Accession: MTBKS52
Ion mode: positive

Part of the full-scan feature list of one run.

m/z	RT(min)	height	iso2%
615.401	15.99	8.6e1	-
649.411	15.99	5.8e1	-
591.557	15.99	4.6e1	-
451.287	15.99	4.3e1	-
634.423	15.99	4.2e1	-
181.121	15.99	4.1e1	-
663.652	15.99	3.9e1	-
146.981	15.99	3.7e1	-
673.403	15.99	3.1e1	-
523.492	15.99	2.9e1	-
186.985	15.99	2.9e1	-
756.549	15.99	2.8e1	-
677.685	15.99	2.6e1	-
615.559	15.99	2.4e1	-
631.397	15.99	2.1e1	-
250.178	16.00	9.2e1	-
665.384	16.00	8.4e1	-
610.616	16.00	7.2e1	-
650.651	16.00	6.9e1	-
144.983	16.00	6.3e1	-
636.644	16.00	5.9e1	-
664.670	16.00	4.8e1	-
704.688	16.00	3.2e1	-
671.616	16.00	2.0e1	-
284.183	16.01	4.3e1	-
485.332	16.01	3.0e1	-
443.238	16.01	2.9e1	-
596.595	16.02	5.9e1	-
602.553	16.02	5.6e1	-
140.996	16.02	3.1e1	-
537.513	16.02	3.0e1	-
714.672	16.02	2.9e1	-
332.291	16.02	9.0e1	-
310.732	16.02	8.3e1	-
602.569	16.02	5.8e1	-
672.638	16.02	4.4e1	-
508.483	16.02	3.7e1	-
621.419	16.02	1.9e1	-
275.270	16.03	5.7e1	-
439.265	16.03	5.2e1	-
